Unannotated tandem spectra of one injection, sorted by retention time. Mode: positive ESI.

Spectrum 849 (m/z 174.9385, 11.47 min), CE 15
(163.0327,53)
(161.0948,74)
(160.1107,39)
(159.0912,39)
(158.0978,54)
(149.1175,47)
(148.1121,37)
(144.0820,50)
(142.0805,53)
(137.0945,76)
(137.0874,74)
(136.0237,42)
(135.0143,58)
(133.0182,50)
(132.0789,100)
(132.0669,68)
(132.0591,39)
(130.0668,53)
(116.0527,53)
(109.0100,58)
(108.0021,60)

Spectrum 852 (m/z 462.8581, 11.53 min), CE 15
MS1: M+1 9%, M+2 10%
(461.2859,60)
(388.4116,89)
(375.2173,43)
(345.2039,43)
(316.1552,40)
(260.9287,60)
(246.8865,100)
(184.8906,32)
(176.8853,60)
(135.0048,38)
(122.9273,85)

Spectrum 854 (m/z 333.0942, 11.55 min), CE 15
(300.1245,54)
(291.1260,38)
(279.1464,100)
(278.1660,43)
(234.1820,46)

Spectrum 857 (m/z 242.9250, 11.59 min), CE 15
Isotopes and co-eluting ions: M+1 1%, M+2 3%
(227.1431,56)
(217.1519,46)
(205.1548,60)
(204.9201,30)
(202.1202,46)
(200.1502,100)
(199.0928,40)
(186.1066,34)
(186.1010,44)
(184.9820,82)
(184.0850,42)
(178.0778,54)
(177.1132,38)
(176.1120,28)
(161.0819,38)
(160.1103,44)
(152.0782,38)
(103.0541,38)

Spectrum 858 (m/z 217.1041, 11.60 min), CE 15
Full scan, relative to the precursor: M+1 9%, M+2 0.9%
(217.1036,20)
(187.0981,25)
(176.2193,15)
(176.1098,100)
(176.0573,22)
(175.1090,16)
(162.1272,34)
(162.0950,15)
(158.0758,43)
(149.0158,18)
(147.0952,40)
(124.0771,21)
(119.0608,18)
(118.9055,26)
(103.0452,31)

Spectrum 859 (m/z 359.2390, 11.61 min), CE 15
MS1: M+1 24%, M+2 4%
(359.2390,100)
(349.2159,5)
(345.1390,6)
(333.1545,6)
(321.2119,5)
(279.2277,5)
(273.1301,4)
(268.2986,4)
(257.1089,5)
(242.8929,4)
(190.9532,5)
(186.9163,6)
(135.9931,4)

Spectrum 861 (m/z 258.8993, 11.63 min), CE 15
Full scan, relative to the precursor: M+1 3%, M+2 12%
(257.0766,74)
(254.7174,51)
(233.9579,53)
(228.8216,60)
(226.0620,60)
(222.2279,81)
(216.1258,100)
(209.0485,56)
(206.1922,65)
(200.9877,49)
(188.1350,100)
(176.9659,95)
(173.8176,58)
(173.7980,63)
(168.0889,90)
(161.9129,53)
(153.8942,67)
(134.0086,67)
(132.0373,93)
(117.9459,58)
(113.1032,63)
(102.9085,81)

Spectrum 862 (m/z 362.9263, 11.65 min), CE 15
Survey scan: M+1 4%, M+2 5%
(283.1914,57)
(261.8969,65)
(247.1238,33)
(237.0497,51)
(226.8061,57)
(226.0957,37)
(210.1878,43)
(189.9383,33)
(183.1503,39)
(176.0823,96)
(170.9443,100)
(100.9354,39)

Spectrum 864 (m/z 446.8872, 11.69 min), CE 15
(375.9491,29)
(263.9560,62)
(263.0088,29)
(210.9397,37)
(174.9420,100)
(108.9466,44)
(106.9486,40)

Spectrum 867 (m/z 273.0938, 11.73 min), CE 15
(273.0934,79)
(256.2651,56)
(242.0925,40)
(234.1232,33)
(232.1663,60)
(230.1960,29)
(214.7613,100)
(164.1312,56)
(151.9772,54)
(148.0856,60)
(140.0858,62)
(131.9094,62)
(127.0201,31)

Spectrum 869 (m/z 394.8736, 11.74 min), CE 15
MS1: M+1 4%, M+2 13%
(388.1071,32)
(357.1459,100)
(354.2036,25)
(337.1586,48)
(323.2596,33)
(241.9904,22)
(122.9257,65)

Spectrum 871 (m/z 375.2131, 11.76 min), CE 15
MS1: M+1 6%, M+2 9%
(371.7700,55)
(348.0442,50)
(339.0918,48)
(337.9818,50)
(331.0457,52)
(319.2598,50)
(310.3799,47)
(310.2065,60)
(301.9402,57)
(291.0964,75)
(286.9822,97)
(278.1023,53)
(255.2172,93)
(241.0454,47)
(226.8214,75)
(222.8867,47)
(200.2467,50)
(186.1414,58)
(180.1455,100)
(170.1012,52)
(132.8650,52)
(129.8666,43)

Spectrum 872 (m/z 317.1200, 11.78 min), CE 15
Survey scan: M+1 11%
(317.1227,100)
(307.2919,27)
(303.1396,14)
(273.1714,14)
(261.1478,18)
(231.0620,21)
(206.1547,62)
(172.1065,13)
(142.9918,23)

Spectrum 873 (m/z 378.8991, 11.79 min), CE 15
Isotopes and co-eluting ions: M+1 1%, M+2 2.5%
(359.1105,100)
(341.1716,59)
(338.3958,75)
(327.2101,47)
(324.7102,47)
(319.0294,100)
(313.1430,50)
(309.1373,56)
(272.1017,47)
(204.1092,66)
(184.9594,62)
(184.8893,50)

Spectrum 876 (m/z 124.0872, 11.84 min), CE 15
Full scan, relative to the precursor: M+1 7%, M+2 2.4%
(124.0859,74)
(121.0463,24)
(119.1389,54)
(116.9707,33)
(116.8887,100)
(111.9009,41)

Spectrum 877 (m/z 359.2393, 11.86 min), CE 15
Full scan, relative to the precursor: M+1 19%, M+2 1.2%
(359.2408,100)
(332.2970,7)
(327.6635,8)
(312.1145,7)
(276.1119,6)
(274.1356,9)
(240.2682,18)
(222.1479,6)
(213.1508,6)
(209.1160,6)
(172.1250,11)
(137.0614,13)

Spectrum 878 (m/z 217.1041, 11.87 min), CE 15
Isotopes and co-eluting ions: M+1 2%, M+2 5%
(217.1066,97)
(204.1048,44)
(203.1528,76)
(203.1124,62)
(202.1014,76)
(200.1222,56)
(200.0725,44)
(191.9923,50)
(178.0839,41)
(176.1173,44)
(175.1243,41)
(162.1046,94)
(161.1071,62)
(148.0641,44)
(145.0966,65)
(143.0857,56)
(143.0596,91)
(135.0910,62)
(128.0475,68)
(123.0870,41)
(108.0588,100)

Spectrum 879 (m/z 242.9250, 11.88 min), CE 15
(228.1376,79)
(227.0844,52)
(213.0983,55)
(210.7741,48)
(206.8643,100)
(188.0929,70)
(176.0892,45)
(174.0381,45)
(173.1099,100)
(172.1164,55)
(162.1037,45)

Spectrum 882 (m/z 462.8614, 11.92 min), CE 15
(448.1194,11)
(425.3518,10)
(391.3416,31)
(384.1707,19)
(373.2654,16)
(357.1494,12)
(337.2828,20)
(333.2809,22)
(270.3126,12)
(269.2693,15)
(257.9001,11)
(251.9831,15)
(216.8395,12)
(195.8884,22)
(194.9742,35)
(174.9355,17)
(158.9646,35)
(122.9249,100)
(106.9515,12)

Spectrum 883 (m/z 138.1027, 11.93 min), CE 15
(109.0824,100)

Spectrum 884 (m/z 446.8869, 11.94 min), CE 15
(431.4790,47)
(424.8807,57)
(410.6759,100)
(336.2647,50)
(244.0361,53)
(158.9618,60)
(106.9507,50)

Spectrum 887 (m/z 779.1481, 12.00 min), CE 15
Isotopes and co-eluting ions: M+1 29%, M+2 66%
(779.1531,100)
(751.9425,17)
(740.7548,18)
(736.3455,41)
(734.7627,17)
(601.6097,32)
(582.8124,15)
(546.2036,26)
(516.8953,23)
(478.8356,17)
(390.8275,23)
(366.8696,14)
(360.8275,15)
(358.7713,16)
(357.1505,14)
(348.9310,15)
(320.8901,15)
(302.9168,14)
(276.8696,29)
(244.9842,17)
(150.9766,27)
(122.9236,41)

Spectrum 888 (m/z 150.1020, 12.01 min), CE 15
(136.0964,100)
(132.0770,69)
(111.0061,62)

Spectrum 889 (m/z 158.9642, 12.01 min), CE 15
(146.0948,74)
(145.0783,86)
(143.0702,57)
(131.0523,57)
(123.0810,77)
(122.0726,100)
(121.0742,69)
(120.0543,51)
(115.0519,49)
(107.0757,46)

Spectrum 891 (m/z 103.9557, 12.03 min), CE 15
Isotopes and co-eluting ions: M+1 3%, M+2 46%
(101.2212,100)
(100.7093,43)

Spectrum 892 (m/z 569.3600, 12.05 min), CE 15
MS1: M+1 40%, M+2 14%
(569.3620,100)
(544.4733,4)
(527.3173,4)
(443.0392,4)
(419.1197,4)
(402.1003,3)
(359.2807,7)
(329.1525,4)
(326.8276,4)
(299.9685,5)
(284.9861,3)
(283.2668,4)
(256.2251,3)
(232.8127,4)
(227.9239,4)
(224.0256,3)
(175.0112,10)
(164.1728,3)
(155.0690,3)

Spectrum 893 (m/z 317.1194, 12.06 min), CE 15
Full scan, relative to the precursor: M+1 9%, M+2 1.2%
(317.1213,100)
(276.1884,44)
(251.0472,30)
(245.1162,39)
(237.1124,28)
(228.7887,42)
(184.0553,31)
(182.0770,23)
(181.0801,50)
(175.0952,77)
(174.9943,22)
(174.0851,23)
(102.0339,50)

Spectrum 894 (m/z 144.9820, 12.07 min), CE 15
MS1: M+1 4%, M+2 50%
(103.9563,100)

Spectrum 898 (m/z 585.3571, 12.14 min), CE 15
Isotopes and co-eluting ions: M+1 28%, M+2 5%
(585.3654,47)
(581.9116,69)
(556.2801,84)
(532.2976,66)
(418.9872,47)
(366.7943,47)
(341.1693,56)
(291.7518,100)
(173.1277,59)
(114.8907,94)
(112.8965,52)

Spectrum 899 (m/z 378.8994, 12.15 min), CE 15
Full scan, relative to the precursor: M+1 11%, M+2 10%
(339.1599,54)
(321.1955,41)
(283.1352,59)
(252.8824,54)
(220.9005,70)
(199.0916,46)
(176.9387,100)
(173.0782,70)
(171.0600,84)
(133.0675,41)
(106.9485,51)

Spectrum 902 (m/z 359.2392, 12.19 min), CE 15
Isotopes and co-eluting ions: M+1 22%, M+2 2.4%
(359.2400,100)
(340.9978,6)
(318.1808,10)
(291.0085,17)
(271.0152,15)
(262.9094,7)
(258.1179,9)
(251.8773,6)
(158.0291,7)
(148.0614,9)
(119.0876,14)

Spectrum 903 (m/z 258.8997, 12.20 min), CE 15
(245.1265,36)
(245.0921,68)
(243.1679,51)
(229.0849,45)
(219.0419,40)
(218.1222,81)
(217.1808,79)
(202.0735,85)
(197.1178,38)
(189.0752,45)
(187.1111,32)
(183.0663,55)
(177.1038,42)
(168.0916,51)
(161.0821,36)
(161.0769,61)
(157.0771,34)
(148.1121,66)
(147.0978,100)
(122.0574,32)

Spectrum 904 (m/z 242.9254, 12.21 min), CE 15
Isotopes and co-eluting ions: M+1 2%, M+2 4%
(230.1110,61)
(210.0825,39)
(205.1579,67)
(202.1077,61)
(174.1013,41)
(173.1128,52)
(172.1539,30)
(169.0774,31)
(165.0495,30)
(162.0658,39)
(160.1131,29)
(151.1908,30)
(144.0816,30)
(142.0752,30)
(135.0670,33)
(132.0788,26)
(124.0892,42)
(122.0838,100)
(118.0512,57)
(107.0592,33)

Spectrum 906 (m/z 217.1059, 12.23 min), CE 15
(214.0617,68)
(212.1927,40)
(212.0031,58)
(204.9972,49)
(200.1013,57)
(186.9829,38)
(186.7726,58)
(174.1019,60)
(167.0957,45)
(165.9824,45)
(158.8757,74)
(156.9955,75)
(147.9799,53)
(143.0734,42)
(135.1348,47)
(135.0555,43)
(134.0971,72)
(133.1017,42)
(133.0867,45)
(121.0782,100)
(120.0042,45)
(111.0548,45)

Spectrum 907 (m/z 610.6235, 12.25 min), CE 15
(586.1066,33)
(581.3361,47)
(497.9715,26)
(473.1060,54)
(450.5125,28)
(441.2035,25)
(400.9759,62)
(355.0754,33)
(355.0680,100)
(337.7184,29)
(292.8990,27)
(281.0471,43)
(267.9972,25)
(266.9975,36)
(225.0411,32)
(221.0434,29)
(206.8785,26)
(206.0222,26)
(202.1227,45)
(200.9319,26)
(122.9257,45)
(120.0017,33)

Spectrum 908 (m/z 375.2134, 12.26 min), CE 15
(375.2154,70)
(318.2816,50)
(302.1799,63)
(255.2269,87)
(248.0712,100)
(224.9992,73)
(193.0651,50)
(180.0995,50)
(107.0855,60)

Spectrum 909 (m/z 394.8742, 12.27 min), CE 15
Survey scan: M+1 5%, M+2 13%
(357.1566,57)
(357.1461,57)
(355.1253,100)
(335.2878,71)
(295.0790,93)
(295.0565,71)
(232.9734,61)
(195.7701,61)
(191.0211,96)
(122.9245,64)

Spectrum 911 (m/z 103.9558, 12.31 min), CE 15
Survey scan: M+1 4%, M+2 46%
(103.4512,100)

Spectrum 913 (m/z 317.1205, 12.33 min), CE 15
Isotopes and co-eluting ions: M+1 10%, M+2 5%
(260.0768,82)
(249.1349,100)
(222.1270,100)
(204.1075,73)
(173.1062,45)

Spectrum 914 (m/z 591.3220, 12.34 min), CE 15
(591.3276,60)
(567.0030,100)
(566.1915,35)
(565.4333,58)
(562.5418,53)
(489.1785,77)
(485.6563,40)
(467.2052,53)
(434.3439,51)
(398.6942,49)
(334.9326,40)
(314.0542,33)
(282.0706,37)
(271.1463,84)
(262.1095,58)
(250.8684,60)
(216.8335,44)
(206.0185,70)
(177.8478,81)

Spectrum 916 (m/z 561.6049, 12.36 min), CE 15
(536.6676,77)
(535.6447,88)
(516.5714,94)
(492.8568,77)
(476.4290,87)
(471.4519,67)
(466.6867,81)
(446.0459,79)
(431.9834,94)
(423.6898,81)
(365.1399,71)
(355.2794,75)
(351.8743,69)
(342.3878,81)
(276.0389,71)
(270.0834,65)
(246.0024,100)
(211.1648,90)
(150.8510,67)
(122.9248,98)
(122.1004,71)
(102.9046,75)

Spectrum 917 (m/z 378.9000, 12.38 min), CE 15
(364.1273,64)
(350.3525,45)
(324.3008,52)
(318.2385,55)
(311.1197,73)
(309.2449,43)
(301.3053,100)
(289.7874,93)
(288.1044,55)
(287.1384,50)
(221.1319,93)
(158.9619,41)
(145.0754,34)
(120.0831,70)

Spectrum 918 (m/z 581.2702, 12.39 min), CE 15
(567.2953,70)
(551.6550,98)
(539.3326,100)
(532.9045,39)
(469.8988,50)
(441.5110,30)
(372.1717,27)
(358.3579,57)
(353.1991,27)
(331.9702,34)
(295.7657,50)
(285.9897,68)
(282.7319,45)
(242.9227,25)
(227.0300,55)
(179.1037,27)
(176.9369,62)
(174.9332,27)
(122.9257,29)
(114.8936,39)
(106.9530,55)
(106.8717,46)

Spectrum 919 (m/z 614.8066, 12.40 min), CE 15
(606.3743,64)
(586.0016,100)
(551.3287,57)
(542.7318,43)
(512.4041,26)
(498.1785,33)
(409.8614,26)
(385.2752,45)
(359.0696,36)
(358.0655,29)
(298.8568,40)
(284.2645,41)
(242.9249,48)
(229.1458,53)
(226.9057,28)
(216.8327,26)
(176.9383,32)
(176.8772,48)
(174.9413,98)
(162.9031,28)
(124.9233,41)
(122.9254,26)

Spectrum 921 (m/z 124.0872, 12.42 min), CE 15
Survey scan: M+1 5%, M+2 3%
(124.0874,100)
(118.1462,24)
(112.9314,22)
(107.0614,23)
(105.1032,67)
(101.0785,22)

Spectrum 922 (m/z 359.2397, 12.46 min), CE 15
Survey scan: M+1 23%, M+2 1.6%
(359.2426,100)
(344.3309,7)
(344.1587,3)
(342.1505,7)
(334.1970,4)
(331.2415,6)
(287.1367,6)
(277.1064,5)
(233.2365,3)
(233.1355,4)
(232.9427,5)
(232.1078,4)
(225.0307,3)
(124.0883,4)

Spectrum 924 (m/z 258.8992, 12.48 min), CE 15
(243.9683,87)
(219.1856,71)
(219.1663,84)
(214.0792,45)
(204.0764,65)
(203.1313,71)
(203.1127,52)
(200.0949,45)
(179.1195,97)
(175.1404,100)
(173.0975,58)
(169.0750,58)
(163.1221,71)
(149.1073,58)
(136.0846,87)

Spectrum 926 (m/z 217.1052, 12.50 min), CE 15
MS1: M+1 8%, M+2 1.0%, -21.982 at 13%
(217.1019,77)
(210.7506,38)
(193.9884,42)
(191.1301,58)
(189.8937,40)
(188.1429,56)
(187.8028,52)
(186.0910,42)
(182.0188,37)
(179.9405,60)
(163.0296,37)
(158.0979,38)
(149.0852,38)
(139.1442,67)
(135.0919,54)
(135.0562,38)
(122.0835,46)
(109.1270,62)
(109.0773,40)
(108.1075,100)
(108.0817,38)
(101.9816,88)

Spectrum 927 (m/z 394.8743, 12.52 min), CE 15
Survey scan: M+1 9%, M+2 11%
(349.8882,26)
(349.2364,47)
(347.2088,26)
(339.0998,100)
(316.1354,46)
(309.8833,51)
(282.7798,39)
(278.8134,54)
(277.7584,44)
(272.1522,26)
(242.7850,68)
(187.0986,26)
(137.1055,45)
(124.9223,67)

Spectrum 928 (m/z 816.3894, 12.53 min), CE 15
(816.3995,46)
(816.3821,100)
(793.1196,15)
(779.4592,18)
(776.9569,23)
(767.6997,22)
(763.3250,17)
(762.6966,19)
(760.9206,15)
(750.7566,19)
(710.1571,14)
(619.1507,25)
(598.5521,19)
(533.4531,23)
(491.4878,24)
(473.9214,15)
(462.8607,27)
(368.4167,18)
(280.1508,18)
(258.9003,20)
(190.9095,20)
(112.9894,18)

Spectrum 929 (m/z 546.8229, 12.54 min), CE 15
(533.3877,52)
(532.7762,72)
(522.3060,49)
(503.5522,27)
(494.3847,27)
(480.0998,24)
(478.9703,24)
(475.8798,32)
(347.0834,21)
(344.0309,32)
(313.7505,30)
(298.3568,38)
(274.8716,66)
(272.8714,31)
(255.1781,25)
(230.8839,27)
(216.9002,27)
(210.9737,69)
(176.9761,23)
(124.9217,39)
(122.9246,100)
(106.9508,20)

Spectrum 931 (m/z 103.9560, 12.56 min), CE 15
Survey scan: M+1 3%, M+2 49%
(104.0014,100)
(103.4486,57)

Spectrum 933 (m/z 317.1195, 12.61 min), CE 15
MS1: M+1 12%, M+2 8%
(317.1211,100)
(275.2213,22)
(184.8873,39)
(173.1214,23)
(159.1054,26)
(120.1022,26)
(107.9884,56)
(107.0574,18)

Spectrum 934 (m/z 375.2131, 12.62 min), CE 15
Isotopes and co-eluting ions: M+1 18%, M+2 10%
(375.2078,100)
(302.1795,76)
(287.1249,73)
(255.2296,61)
(225.1063,58)
(204.9848,45)
(106.9508,55)

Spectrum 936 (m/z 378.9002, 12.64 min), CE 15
(365.9040,51)
(365.6741,53)
(363.0411,65)
(357.4082,63)
(351.9482,73)
(348.7214,75)
(338.2954,55)
(327.7220,67)
(326.3434,55)
(322.2325,55)
(312.9642,65)
(300.3600,63)
(299.2307,57)
(257.0954,76)
(252.8123,53)
(245.1163,63)
(238.0984,100)
(177.1621,63)
(174.0526,51)
(173.9398,96)
(152.1983,67)
(132.9429,65)

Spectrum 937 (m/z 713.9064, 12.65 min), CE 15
(693.6640,100)
(669.3856,96)
(653.9255,50)
(651.0896,48)
(646.6570,75)
(640.9897,44)
(618.9604,58)
(604.8555,69)
(587.2429,50)
(474.7440,69)
(470.7004,44)
(468.3405,40)
(465.9922,40)
(425.0509,48)
(419.3000,42)
(415.8610,44)
(389.3263,42)
(329.6958,40)
(232.8961,39)
(200.1674,42)
(135.9658,40)
(127.0724,46)

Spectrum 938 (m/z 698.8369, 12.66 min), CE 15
(679.0887,63)
(674.3724,22)
(668.8234,24)
(661.3902,26)
(642.6747,34)
(639.3859,100)
(625.0193,41)
(578.3733,34)
(576.1470,33)
(537.7250,39)
(479.0709,23)
(457.3556,30)
(333.1546,24)
(316.7109,22)
(258.9036,31)
(242.9312,28)
(223.8731,26)
(202.9258,28)
(192.9122,24)
(192.0784,23)
(182.0580,41)
(122.9254,23)

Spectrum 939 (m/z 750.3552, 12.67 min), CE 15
(750.3477,100)
(745.4189,12)
(705.4181,40)
(694.4284,29)
(660.6379,35)
(646.9617,12)
(628.8522,14)
(530.7522,11)
(522.9407,19)
(509.2470,12)
(502.3456,12)
(495.2686,16)
(425.1322,24)
(380.7752,11)
(378.8954,11)
(268.9398,11)
(260.0735,13)
(258.8981,19)
(242.9279,23)
(207.9440,20)
(144.9254,13)
(122.9258,54)

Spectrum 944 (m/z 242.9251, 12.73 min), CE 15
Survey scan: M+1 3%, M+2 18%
(225.1112,100)
(203.1268,50)
(187.0824,50)
(186.0790,69)
(185.0797,66)
(175.0914,69)
(162.1021,81)
(160.0886,59)
(130.0483,75)
(123.0784,47)
(119.0462,59)
(117.9672,81)
(103.0542,96)

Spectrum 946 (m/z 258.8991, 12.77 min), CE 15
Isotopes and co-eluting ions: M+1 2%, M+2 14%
(253.2261,52)
(253.1571,56)
(247.8361,75)
(237.7573,54)
(232.1898,44)
(228.7621,83)
(227.1375,83)
(221.8631,50)
(220.9818,87)
(215.9930,100)
(213.1383,46)
(204.1293,67)
(203.1544,63)
(202.1462,46)
(200.1427,54)
(193.1977,50)
(187.8711,60)
(175.0998,54)
(159.9200,48)
(148.0858,44)
(134.0997,73)
(114.9282,73)

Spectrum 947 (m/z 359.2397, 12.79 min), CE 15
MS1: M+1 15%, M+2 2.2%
(359.2404,100)
(342.9174,8)
(337.8993,5)
(331.0663,7)
(296.9196,6)
(289.1473,7)
(180.0802,8)
(176.1211,8)
(172.9892,5)
(154.9799,5)

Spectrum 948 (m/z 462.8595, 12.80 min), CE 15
(432.1738,51)
(415.4078,69)
(386.2950,50)
(362.2016,44)
(329.0892,31)
(280.9382,28)
(227.2031,25)
(226.9509,28)
(192.9699,22)
(174.9368,22)
(123.9417,25)
(122.9257,100)

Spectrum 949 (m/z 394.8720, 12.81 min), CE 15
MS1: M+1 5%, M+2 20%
(392.7852,100)
(391.4369,43)
(380.0150,64)
(357.7702,39)
(322.2520,45)
(319.2212,34)
(283.0117,43)
(243.1592,98)
(219.0627,41)
(180.9554,52)
(116.0763,34)

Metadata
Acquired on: Waters SYNAPT G2-S
